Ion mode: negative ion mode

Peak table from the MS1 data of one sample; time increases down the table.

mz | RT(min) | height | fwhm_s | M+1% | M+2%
830.054 | 18.97 | 1.1e5 | 6 | - | -
832.717 | 18.97 | 9.0e4 | 7 | - | -
938.681 | 18.97 | 7.7e4 | 6 | - | -
905.697 | 18.97 | 7.2e4 | 6 | - | -
127.999 | 18.97 | 5.2e4 | 12 | - | -
620.787 | 18.99 | 1.5e5 | 9 | 23 | -
587.799 | 18.99 | 7.6e4 | 8 | 13 | -
355.874 | 19.00 | 3.5e5 | 9 | 9 | -
640.783 | 19.00 | 1.5e5 | 9 | 18 | -
779.736 | 19.00 | 1.5e5 | 8 | - | -
799.733 | 19.00 | 1.2e5 | 9 | 39 | -
885.701 | 19.00 | 8.3e4 | 6 | - | -
807.719 | 19.00 | 6.3e4 | 8 | - | -
180.959 | 19.00 | 6.0e4 | 19 | - | -
456.835 | 19.02 | 5.3e5 | 12 | - | -
351.874 | 19.02 | 4.6e4 | 11 | - | -
522.807 | 19.02 | 3.3e5 | 11 | 8 | 9
840.707 | 19.02 | 2.0e5 | 9 | - | -
734.739 | 19.02 | 1.8e5 | 9 | - | -
946.672 | 19.02 | 1.5e5 | 8 | - | -
701.754 | 19.02 | 1.1e5 | 6 | - | -
754.737 | 19.02 | 9.4e4 | 6 | - | -
117.929 | 19.02 | 9.0e4 | 20 | - | -
787.723 | 19.02 | 7.9e4 | 8 | - | -
575.790 | 19.02 | 7.4e4 | 5 | 22 | -
352.869 | 19.02 | 7.1e4 | 12 | - | -
458.833 | 19.02 | 6.6e4 | 8 | - | -
500.825 | 19.02 | 6.2e4 | 5 | - | -
668.766 | 19.02 | 6.0e4 | 12 | - | -
392.882 | 19.02 | 4.5e4 | 12 | - | -
628.774 | 19.04 | 2.9e5 | 9 | 11 | 7
562.801 | 19.04 | 1.7e5 | 11 | - | -
681.758 | 19.04 | 1.2e5 | 6 | 33 | -
648.770 | 19.04 | 8.4e4 | 6 | 30 | -
856.682 | 19.05 | 1.2e5 | 8 | - | -
284.899 | 19.05 | 9.0e4 | 11 | - | -
595.786 | 19.05 | 8.9e4 | 5 | 22 | -
636.761 | 19.05 | 8.4e4 | 5 | 18 | -
689.745 | 19.05 | 7.8e4 | 6 | 29 | -
742.724 | 19.05 | 7.5e4 | 6 | - | -
962.647 | 19.05 | 7.4e4 | 6 | - | -
326.910 | 19.05 | 6.4e4 | 9 | - | -
656.756 | 19.05 | 6.1e4 | 5 | 32 | -
709.741 | 19.05 | 6.0e4 | 6 | - | -
122.973 | 19.05 | 4.9e4 | 9 | - | -
474.807 | 19.05 | 4.7e4 | 8 | - | -
363.861 | 19.07 | 1.4e5 | 6 | - | -
664.744 | 19.07 | 5.2e4 | 6 | - | -
591.764 | 19.07 | 4.8e4 | 5 | - | -
644.748 | 19.07 | 1.5e5 | 6 | 17 | 15
750.716 | 19.07 | 1.2e5 | 8 | - | -
578.775 | 19.07 | 1.1e5 | 8 | - | -
383.857 | 19.07 | 8.9e4 | 8 | - | -
697.732 | 19.07 | 7.4e4 | 5 | 45 | -
477.812 | 19.07 | 5.8e4 | 6 | 28 | -
603.773 | 19.07 | 5.5e4 | 5 | 38 | -
611.762 | 19.07 | 4.6e4 | 8 | 58 | -
472.809 | 19.09 | 2.8e5 | 9 | 5 | -
538.780 | 19.09 | 1.8e5 | 8 | 7 | 15
342.884 | 19.09 | 4.7e4 | 18 | - | -
672.730 | 19.09 | 4.6e4 | 5 | 33 | -
432.817 | 19.10 | 6.0e5 | 8 | 8 | 12
246.904 | 19.10 | 2.0e5 | 14 | - | -
424.830 | 19.10 | 1.3e5 | 6 | 27 | -
766.689 | 19.10 | 1.0e5 | 6 | - | -
288.896 | 19.10 | 9.1e4 | 14 | - | -
872.654 | 19.10 | 8.7e4 | 6 | - | -
286.917 | 19.10 | 8.5e4 | 11 | - | -
371.848 | 19.10 | 5.8e4 | 6 | 25 | -
366.845 | 19.12 | 6.7e5 | 9 | 4 | 13
660.722 | 19.12 | 1.2e5 | 6 | 21 | 22
594.748 | 19.12 | 9.0e4 | 7 | - | -
391.844 | 19.12 | 4.6e4 | 8 | 37 | -
111.009 | 19.12 | 4.0e5 | 27 | - | -
488.783 | 19.12 | 2.1e5 | 9 | 6 | 21
554.756 | 19.12 | 1.7e5 | 8 | 8 | 19
676.698 | 19.12 | 8.9e4 | 6 | 35 | 25
782.663 | 19.12 | 7.8e4 | 6 | - | -
610.725 | 19.12 | 7.6e4 | 8 | - | -
220.945 | 19.12 | 7.4e4 | 15 | - | -
798.636 | 19.12 | 6.2e4 | 6 | - | -
904.601 | 19.12 | 5.5e4 | 6 | - | -
501.772 | 19.12 | 5.3e4 | 4 | 41 | -
668.708 | 19.12 | 5.1e4 | 3 | 51 | -
112.988 | 19.12 | 5.0e4 | 8 | - | -
570.730 | 19.15 | 1.4e5 | 9 | - | -
180.933 | 19.15 | 9.3e4 | 18 | - | -
200.942 | 19.15 | 9.0e4 | 24 | - | -
692.672 | 19.15 | 8.7e4 | 6 | 26 | 35
440.804 | 19.15 | 8.0e4 | 6 | - | -
448.791 | 19.17 | 4.2e5 | 9 | 9 | 21
304.870 | 19.17 | 1.0e5 | 13 | - | -
548.746 | 19.17 | 6.6e4 | 9 | - | -
302.891 | 19.17 | 5.4e4 | 15 | - | -
382.819 | 19.17 | 5.5e5 | 11 | 4 | 17
464.765 | 19.17 | 3.6e5 | 12 | 6 | 30
161.958 | 19.17 | 2.7e5 | 21 | - | -
344.824 | 19.17 | 2.2e5 | 17 | - | -
504.757 | 19.17 | 1.6e5 | 8 | 9 | 33
708.645 | 19.17 | 5.6e4 | 9 | 38 | 44
814.610 | 19.17 | 4.9e4 | 6 | - | -
586.704 | 19.19 | 1.1e5 | 10 | 11 | 45
830.583 | 19.20 | 5.7e4 | 8 | - | -
952.525 | 19.20 | 4.9e4 | 8 | - | -
520.731 | 19.23 | 1.2e5 | 15 | - | -
602.677 | 19.23 | 1.1e5 | 15 | 10 | 39
82.975 | 19.23 | 8.6e4 | 14 | - | -
724.619 | 19.23 | 6.3e4 | 8 | - | -
112.988 | 19.23 | 4.8e4 | 6 | - | -
564.723 | 19.25 | 7.7e4 | 11 | - | -
194.909 | 19.25 | 3.1e5 | 17 | - | -
141.974 | 19.25 | 1.8e5 | 31 | - | -
184.930 | 19.25 | 1.6e5 | 23 | - | -
400.791 | 19.25 | 1.3e5 | 17 | - | -
180.952 | 19.25 | 1.0e5 | 21 | - | -
282.888 | 19.25 | 6.2e4 | 6 | - | -
404.827 | 19.25 | 5.6e4 | 12 | - | -
702.636 | 19.25 | 4.9e4 | 15 | - | -
398.793 | 19.27 | 4.8e5 | 17 | - | -
480.738 | 19.27 | 3.5e5 | 18 | 7 | 37
360.798 | 19.27 | 2.9e5 | 22 | 4 | 13
320.844 | 19.27 | 2.9e5 | 19 | 5 | -
420.801 | 19.27 | 1.1e5 | 17 | - | -
442.783 | 19.27 | 6.5e4 | 17 | - | -
119.002 | 19.28 | 2.6e5 | 28 | - | -
156.914 | 19.28 | 2.0e5 | 25 | - | -
177.932 | 19.28 | 1.6e5 | 25 | - | -
536.704 | 19.28 | 1.0e5 | 34 | - | -
862.534 | 19.28 | 4.5e4 | 9 | - | -
278.852 | 19.30 | 3.9e5 | 20 | 4 | 7
580.696 | 19.30 | 1.1e5 | 28 | 11 | 40
98.949 | 19.30 | 8.4e4 | 14 | - | -
322.842 | 19.30 | 6.0e4 | 18 | - | -
740.592 | 19.30 | 5.8e4 | 14 | - | -
116.955 | 19.30 | 5.7e4 | 8 | - | -
158.971 | 19.30 | 5.0e4 | 34 | - | -
237.865 | 19.32 | 1.2e5 | 20 | - | -
210.882 | 19.33 | 7.1e4 | 20 | - | -
196.927 | 19.33 | 7.0e4 | 23 | - | -
438.773 | 19.33 | 7.0e4 | 19 | - | -
538.702 | 19.33 | 5.1e4 | 24 | - | -
756.568 | 19.33 | 5.0e4 | 25 | - | -
116.993 | 19.33 | 4.9e4 | 18 | - | -
114.936 | 19.33 | 4.7e4 | 9 | - | -
458.757 | 19.35 | 1.1e5 | 22 | - | -
336.818 | 19.35 | 5.3e5 | 20 | 4 | 28
414.767 | 19.35 | 3.9e5 | 25 | 5 | 32
101.025 | 19.35 | 3.5e5 | 21 | 5 | -
496.712 | 19.35 | 2.9e5 | 26 | - | -
430.741 | 19.35 | 1.8e5 | 22 | - | -
97.984 | 19.35 | 1.8e5 | 29 | - | -
298.862 | 19.35 | 1.3e5 | 18 | - | -
260.906 | 19.35 | 1.2e5 | 18 | - | -
432.739 | 19.35 | 9.4e4 | 19 | - | -
634.627 | 19.35 | 8.5e4 | 22 | - | -
114.980 | 19.35 | 6.9e4 | 32 | - | -
374.774 | 19.37 | 5.7e5 | 20 | 4 | 33
512.686 | 19.37 | 1.3e5 | 22 | - | -
596.670 | 19.37 | 1.0e5 | 26 | 15 | 57
618.654 | 19.37 | 9.7e4 | 32 | 15 | 56
498.710 | 19.38 | 1.3e5 | 27 | - | -
238.865 | 19.38 | 7.3e4 | 17 | - | -
277.858 | 19.38 | 5.5e4 | 17 | - | -
318.865 | 19.38 | 5.2e4 | 18 | - | -
116.963 | 19.38 | 4.5e4 | 25 | - | -
436.775 | 19.40 | 1.6e5 | 19 | 4 | -
74.968 | 19.40 | 1.9e5 | 31 | - | -
474.731 | 19.40 | 8.8e4 | 21 | - | -
552.678 | 19.40 | 6.4e4 | 25 | - | -
216.916 | 19.43 | 5.2e4 | 22 | - | -
116.956 | 19.43 | 4.9e4 | 14 | - | -
129.031 | 19.46 | 1.9e5 | 182 | - | -
105.019 | 19.46 | 9.7e4 | 59 | - | -
96.989 | 19.46 | 5.8e4 | 26 | - | -
612.646 | 19.46 | 5.0e4 | 22 | - | -
476.729 | 19.46 | 4.8e4 | 17 | - | -
514.684 | 19.48 | 7.8e4 | 19 | - | -
636.625 | 19.48 | 4.9e4 | 25 | - | -
162.960 | 19.66 | 1.0e5 | 6 | - | -
310.878 | 19.66 | 4.8e4 | 3 | - | -
128.036 | 19.69 | 1.7e5 | 11 | - | -
116.929 | 19.71 | 5.3e5 | 16 | - | -
129.031 | 19.71 | 1.7e5 | 12 | - | -
586.704 | 19.76 | 5.4e4 | 14 | - | -
228.932 | 19.84 | 1.3e5 | 3 | - | -
416.843 | 19.84 | 1.1e5 | 6 | - | -
350.871 | 19.84 | 1.0e5 | 3 | - | -
111.009 | 19.92 | 3.3e5 | 8 | - | -
94.993 | 19.92 | 2.7e5 | 63 | - | -
128.036 | 19.95 | 1.7e5 | 8 | - | -
